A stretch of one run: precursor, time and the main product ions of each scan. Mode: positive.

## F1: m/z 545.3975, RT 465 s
134.9946 17
164.9908 17
224.9529 13
226.9489 16
263.1209 10
270.9658 14
331.3091 16
346.1809 12
362.9370 10
378.8077 17
406.9515 11
449.8519 16
464.9200 13
476.9098 17
511.2086 11
511.3211 17
514.9099 21
519.6313 17
533.3317 12
534.5458 21
542.5132 10
542.6152 18
543.1068 4
543.3851 12
545.3988 100

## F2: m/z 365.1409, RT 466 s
90.9773 12
158.9647 14
192.9185 10
215.0228 8
226.8796 12
226.9445 24
239.7875 9
265.7523 11
301.9255 8
302.1884 5
305.2333 6
315.9496 17
323.0935 3
326.2422 16
329.2221 12
351.2917 10
358.3550 16
365.1359 100

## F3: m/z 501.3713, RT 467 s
96.9223 28
161.9067 14
165.0802 25
214.0606 24
216.9181 19
226.9517 32
237.9969 15
249.1133 20
254.8730 17
287.1968 25
288.9162 27
295.9411 17
305.9052 15
307.8647 19
315.1786 16
355.2757 23
362.9132 15
367.3630 18
426.9291 26
431.0681 11
435.1398 16
437.2931 14
453.2482 20
468.7860 15
484.3581 19
486.5376 13
499.3178 22
501.3706 100

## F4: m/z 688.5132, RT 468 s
161.0190 67
215.1248 46
270.9723 79
280.9239 64
288.9128 69
307.1527 66
346.2475 57
356.3081 100
365.1423 67
377.3292 66
413.2634 59
429.8994 52
485.1205 44
511.4604 74
531.3018 77
545.1634 57
557.5010 59
562.0076 41
576.8542 75
641.4136 87
642.8813 61
647.5578 57
657.8547 43
685.4186 49
685.8981 46
686.1691 48
686.4279 92
688.5147 59

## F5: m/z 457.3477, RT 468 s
124.8531 38
146.1591 12
221.8796 20
242.1106 21
362.9244 18
389.3860 7
397.2291 25
405.2826 27
414.2753 23
415.2466 27
419.8929 34
440.2781 19
452.3965 14
454.8297 9
455.3120 43
457.3493 100

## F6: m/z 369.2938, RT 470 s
147.1184 68
158.9269 21
195.7707 78
237.8157 87
254.1331 34
303.0295 63
303.8824 66
305.1780 100
307.0654 51
313.9007 68
313.9253 34
324.6585 66

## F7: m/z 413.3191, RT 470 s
223.1355 32
274.7564 25
274.8587 6
368.1759 19
386.3795 20
387.2485 4
388.2401 22
395.8023 27
397.4275 33
410.7342 23
411.4202 12
413.3231 100

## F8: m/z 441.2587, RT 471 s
130.9484 8
288.9265 8
326.8896 8
329.2473 11
333.0721 5
367.2983 10
381.3182 11
388.3188 10
423.3835 5
436.1079 8
439.1599 11
441.2632 100

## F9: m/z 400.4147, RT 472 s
124.1315 7
146.1111 16
170.1877 7
171.0872 4
171.1385 100
171.2044 4
174.0260 9
183.9061 13
289.2852 16
331.9269 12
354.1775 17
360.2338 9
366.0025 12
382.4101 13
382.4462 4
383.3965 3
398.0589 10
398.3250 9
400.4129 20

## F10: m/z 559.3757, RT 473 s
100.0650 16
218.1982 15
238.9253 27
275.0471 11
277.1737 14
286.9441 16
356.9135 13
363.2093 8
425.2778 13
547.7088 14
551.5865 5
556.3413 16
557.3511 8
557.4357 14
559.3756 100

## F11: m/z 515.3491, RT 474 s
133.0890 14
146.0920 10
150.1152 16
158.9623 14
172.8858 11
184.1142 18
186.8928 13
188.1083 14
217.9602 10
226.9517 26
235.1380 11
239.9356 12
242.9292 12
244.9218 10
260.1625 11
298.8521 13
306.0587 16
309.0151 10
331.3130 12
360.1472 14
374.1044 12
405.1951 10
416.2187 10
426.8967 10
442.8635 13
486.9728 12
513.3488 12
515.3550 100

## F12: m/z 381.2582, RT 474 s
113.0670 35
158.9573 25
209.1160 38
280.3206 25
307.1844 13
337.1604 36
367.7717 43
370.4139 31
381.2609 100

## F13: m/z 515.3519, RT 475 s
135.0480 15
143.1076 17
223.1270 16
229.0043 17
236.9300 18
288.9167 16
313.8273 18
324.2720 15
359.2754 22
362.9252 23
365.0136 14
376.8777 15
385.2739 19
393.2217 13
393.7665 15
402.2200 15
402.9109 19
408.7327 22
415.2450 20
416.8811 17
419.0378 18
430.8622 13
447.9169 19
450.7775 20
482.2805 23
494.2561 15
510.4175 17
515.3494 100

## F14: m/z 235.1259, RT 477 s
135.0109 31
137.0584 33
192.9131 25
233.0764 29
235.1272 100

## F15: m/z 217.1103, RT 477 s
146.1498 60
147.0945 22
194.1342 44
201.1090 46
215.0943 100
215.2128 20

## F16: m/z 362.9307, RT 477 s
98.0052 26
207.9061 11
226.9507 100
254.0194 13
262.9534 33
293.9999 29
294.9392 27
297.2235 26
306.2434 25
307.0137 23
307.2544 29
323.2548 21
357.4028 11
361.2435 26
361.3263 33
361.3602 26

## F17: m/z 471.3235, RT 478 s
200.9456 51
259.3029 59
263.1244 86
265.9343 100
268.8472 90
268.8700 31
271.0283 71
313.8271 57
341.2551 41
346.2442 57
362.2542 33
377.2601 80
381.1087 78
455.8625 39
466.7977 67
469.0710 18
469.2866 100
469.3858 39

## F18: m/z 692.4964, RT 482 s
150.1469 51
158.9774 78
226.9487 62
242.9262 87
292.9633 71
327.1383 62
368.2032 76
399.2356 55
413.2639 47
423.1750 100
430.9116 45
434.2150 47
442.2941 73
447.9041 27
502.8820 73
518.1266 25
534.4267 58
556.4120 40
556.8640 47
568.3583 53
599.9900 62
624.8578 69
681.8911 47
689.4534 51
689.6102 60
690.5408 47
692.4926 87

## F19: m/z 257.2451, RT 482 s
103.0760 57
117.0896 76
118.1019 72
139.1073 100
141.1287 76
148.1005 62
150.1349 86
157.1932 9
159.1382 55
173.1530 79
178.9842 64
201.1828 64
207.2237 78
212.9559 81
219.2258 66
223.1331 90
233.0491 66
233.2102 52
238.0404 43
239.1257 71
242.9760 76
252.0502 60
255.2259 57

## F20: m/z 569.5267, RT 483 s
113.1349 27
153.0042 27
226.9582 23
247.8745 17
259.0724 30
301.2002 18
313.1543 12
329.2443 28
362.9264 33
381.3150 29
382.3145 26
399.1564 24
414.2561 29
430.9012 46
499.1534 16
507.4094 24
527.9774 5
538.1929 30
551.5109 31
552.5286 43
567.0972 13
567.2587 16
569.5340 100

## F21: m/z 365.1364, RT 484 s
127.8289 9
158.8671 11
158.9549 12
161.0218 10
171.8381 4
224.1600 17
226.9549 17
227.9605 8
247.8713 9
323.2550 8
363.2515 10
363.2970 9
365.1405 100

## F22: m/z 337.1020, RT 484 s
190.9912 22
270.9827 17
317.0229 18
325.9552 24
333.7741 9
337.1052 100

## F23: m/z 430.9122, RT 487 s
95.0854 22
148.1586 16
154.9974 22
213.0080 14
226.9516 100
235.1288 6
265.7979 3
320.8508 11
363.2284 18
383.0695 22
409.2799 20
428.3661 10
429.3471 15

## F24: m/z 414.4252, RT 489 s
135.0456 40
188.0292 38
191.0131 35
202.2314 38
207.2035 10
367.9550 46
378.3898 32
396.4198 44
397.1624 13
397.4004 39
412.3099 27
414.4312 100

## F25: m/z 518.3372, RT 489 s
158.9674 56
221.0950 80
236.1340 74
265.0651 98
294.9562 100
359.2639 58
366.1361 66
379.9129 72
380.9300 68
410.2389 72
412.7866 64
451.9147 74
457.3255 70
469.2521 60
471.3628 86
475.4335 84
498.4373 92
501.4012 62
507.3552 90
508.2118 92
515.3519 88
516.2933 84
516.3414 98
516.4019 68

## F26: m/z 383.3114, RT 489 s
97.0008 5
107.1281 12
149.0514 8
214.2676 6
217.1030 7
236.1401 4
240.2717 16
242.1171 6
247.0820 11
266.9283 11
317.3380 13
322.8647 11
323.2510 11
336.8535 6
338.3455 11
339.3641 13
341.1851 7
345.1857 9
352.8753 10
357.9446 3
360.0565 9
362.7998 11
369.2350 7
374.0658 8
381.1202 9
381.2954 28
381.3417 14
383.3131 100

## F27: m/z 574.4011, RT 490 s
223.0793 67
256.9684 88
337.1056 47
347.2337 75
352.2736 58
437.2103 40
470.8875 56
510.9524 74
527.3961 58
570.8757 16
571.4561 72
572.4556 77
572.7938 19
574.4029 100

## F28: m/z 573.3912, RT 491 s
301.8947 22
425.3520 23
437.1980 22
529.4827 19
532.2297 26
544.6485 29
570.2010 17
570.3721 32
570.4481 32
570.4861 36
573.3908 100

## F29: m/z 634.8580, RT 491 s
90.9774 20
173.0953 26
185.0878 16
226.9527 100
266.1616 26
279.1224 14
291.1232 14
301.2034 17
305.2516 18
306.2469 25
306.2852 18
309.8906 20
335.2045 20
337.1044 21
362.9225 34
421.1059 19
430.9058 26
498.9044 46
519.8905 14
546.3406 21
566.9048 19
571.3184 14
585.1115 15
617.9317 31
618.3523 15
630.1678 16
632.4099 14
632.4470 19

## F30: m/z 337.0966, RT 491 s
132.9834 91
305.3176 87
308.8823 17
311.8628 57
318.8789 78
321.3074 46
323.0401 15
335.2118 100
335.2664 61

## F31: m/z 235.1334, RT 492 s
98.9156 5
108.9611 12
135.0526 9
196.9285 9
210.9015 7
233.2131 2
235.1311 100

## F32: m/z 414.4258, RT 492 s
129.0559 12
185.8983 11
188.0811 15
258.1664 4
273.1428 6
273.9723 9
277.1772 11
305.2551 9
325.8761 6
330.2381 12
344.1624 10
345.2415 9
352.3897 10
359.8264 16
366.4056 16
394.3513 10
395.3717 12
396.4185 21
400.0714 5
406.0051 12
412.2128 13
414.4318 100

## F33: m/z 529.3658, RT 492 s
120.9874 4
140.0502 16
208.9204 8
253.8767 14
256.9749 16
309.2848 13
324.7990 11
329.2478 17
332.2993 14
362.9344 11
375.2758 11
378.4210 12
415.7643 12
454.7415 17
464.1914 17
486.4506 16
508.4319 16
509.4108 12
527.4974 14
529.3699 100

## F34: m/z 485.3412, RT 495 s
158.0877 8
170.9520 17
213.1416 13
216.9212 14
267.2665 9
383.3499 14
461.2838 9
483.1720 8
485.3433 100

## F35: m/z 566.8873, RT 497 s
158.9698 20
203.9588 19
226.9531 44
229.1548 25
271.0152 21
277.1870 16
279.2254 17
289.8544 12
295.0895 10
337.1057 21
358.9094 15
362.9229 19
375.4530 9
375.9275 4
414.2882 5
420.3627 20
420.8852 18
430.9114 100
467.3483 23
498.9055 16
504.2933 22
519.2552 18
528.1187 23
529.4689 10
534.7396 7
563.4246 15
565.1356 15
565.3564 20

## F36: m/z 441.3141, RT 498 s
123.0806 16
185.8983 16
192.8192 20
226.9536 31
255.0705 13
261.2263 6
306.9022 15
329.2462 15
330.2344 17
341.2516 4
342.1787 10
363.0389 13
415.8780 13
427.6786 11
439.0895 15
441.3184 100

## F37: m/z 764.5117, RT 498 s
128.1598 20
226.9532 19
238.9686 19
251.0873 23
329.2441 18
337.1021 19
356.1810 23
366.0791 19
439.3649 20
448.3003 28
482.3416 21
490.8503 18
539.4077 18
546.8339 27
577.8738 20
630.4927 22
694.8051 18
695.9598 20
696.8264 18
702.1800 20
717.3611 21
740.7919 23
761.0426 22
761.3446 22
761.4545 24
762.4379 19
762.6925 20
764.5162 100

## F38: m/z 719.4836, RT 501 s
226.9546 40
242.8454 50
337.2736 33
360.3170 32
366.1321 25
401.1187 25
412.3296 52
430.9263 32
446.8220 23
446.8809 38
467.1674 45
496.7677 27
498.8904 33
519.1597 27
587.9116 17
634.8577 22
652.4042 27
659.4285 32
673.4556 53
674.9440 31
681.6205 24
683.7839 25
698.0820 49
698.4502 41
702.0159 36
716.5184 28
717.5470 41
719.4938 100

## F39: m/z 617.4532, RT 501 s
228.9499 17
276.1937 18
334.7744 26
337.1063 36
365.1388 25
366.1512 25
416.8726 32
447.3733 23
463.4879 21
482.1926 19
585.6503 5
595.8334 14
603.4561 31
613.6195 23
615.5932 24
617.4534 100

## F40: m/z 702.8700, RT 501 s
158.9627 20
226.2864 12
226.9508 100
227.9542 14
228.9620 15
267.2243 18
291.2649 21
306.3686 14
338.1039 14
359.2524 22
362.9248 16
398.3490 14
430.6635 17
430.9210 10
434.2686 25
489.2725 23
498.9038 12
524.8303 21
566.8995 50
566.9969 13
567.8889 20
568.9038 16
634.8713 17
654.3681 24
700.2556 20
700.4452 21
700.6664 26
702.8716 19

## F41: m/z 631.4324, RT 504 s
158.9642 18
201.0979 31
223.2487 24
226.9505 63
227.0955 9
263.0920 20
289.0619 12
290.2034 9
294.9354 11
301.2101 16
362.9227 60
364.9372 14
369.0514 20
371.3108 12
381.1590 25
391.0929 27
417.0189 25
430.9123 45
439.3811 21
499.1705 13
565.9074 13
600.2188 18
614.4727 11
616.4379 22
628.9089 22
629.4182 19
629.8926 6
631.4348 100

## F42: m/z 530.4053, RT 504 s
158.9622 87
171.7857 100
198.9866 70
226.9492 100
233.9126 98
362.9297 64
367.1421 45
445.2708 58
445.8212 74
461.8611 53
465.1949 68
508.3327 58
510.8038 51
512.3975 74
513.2809 68
522.0253 83
524.7802 23
527.3914 68
528.3883 40
530.4042 91

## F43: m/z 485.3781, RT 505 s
171.8171 10
304.6814 20
349.0163 27
371.1805 11
390.8018 18
441.0266 8
442.1643 8
465.2895 14
468.2006 20
483.2641 17
483.3079 20
483.3385 10
485.3751 100

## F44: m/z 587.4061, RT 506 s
264.8577 19
266.8210 3
294.9424 18
362.9211 21
387.8563 22
425.8732 12
471.3367 11
476.1258 3
556.3555 28
571.5797 19
583.5042 10
583.9081 12
584.8655 20
587.4126 100

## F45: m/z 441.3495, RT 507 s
149.8397 18
226.9546 18
239.9170 18
243.9540 19
260.7342 21
262.9081 21
306.8914 15
337.1165 27
347.8013 25
379.1992 28
387.1275 8
438.5013 20
439.8412 23
441.3519 100

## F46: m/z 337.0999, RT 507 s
93.9129 17
111.1157 14
193.9732 12
254.8859 13
292.2210 11
292.3026 12
294.2728 12
322.2605 17
326.6595 2
335.1824 17
335.2116 5
337.1041 100

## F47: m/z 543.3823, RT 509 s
153.0212 12
180.9865 12
184.8899 11
192.9820 14
218.9161 19
226.9544 10
265.9697 14
267.0049 17
272.9318 11
287.1192 13
295.0960 18
302.1641 10
329.1606 17
331.2994 18
336.9242 15
337.0980 18
337.9536 19
342.1888 11
345.1374 11
352.9199 16
369.2921 15
438.8470 13
439.7606 18
524.4106 18
525.4141 16
525.8975 15
541.3687 11
543.3873 100

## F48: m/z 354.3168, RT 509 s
97.0439 12
110.9961 13
111.0611 11
111.1177 15
113.0770 29
117.0915 12
129.0734 12
147.0838 12
151.1435 12
161.1327 12
167.1221 11
220.7605 11
234.0098 11
241.0465 14
251.2762 14
289.1599 14
295.2858 21
296.2837 13
297.9579 15
313.2903 76
314.2929 16
331.3029 100
332.3092 37
333.2993 39
349.3183 15
350.3298 13
351.2654 12
354.3172 58

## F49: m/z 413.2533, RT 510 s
302.1399 18
339.1878 38
371.1610 36
399.2948 27
411.2792 42
411.3112 100
411.5012 19

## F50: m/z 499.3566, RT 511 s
226.9518 100
227.9570 17
259.1102 16
362.9277 16
369.1658 16
371.1762 14
391.3445 18
435.2353 11
451.2712 26
457.3888 19
468.0407 12
473.3260 22
475.3851 12
497.4684 17

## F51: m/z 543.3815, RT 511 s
121.0135 29
310.1389 25
341.0561 23
404.9062 17
442.4944 18
524.3922 18
524.9028 25
525.3954 20
541.1278 14
541.3778 20
543.3862 100

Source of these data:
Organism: Homo sapiens
Instrument: maXis
Preparation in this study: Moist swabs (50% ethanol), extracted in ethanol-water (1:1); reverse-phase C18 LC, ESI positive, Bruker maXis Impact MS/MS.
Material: skin swab
Project: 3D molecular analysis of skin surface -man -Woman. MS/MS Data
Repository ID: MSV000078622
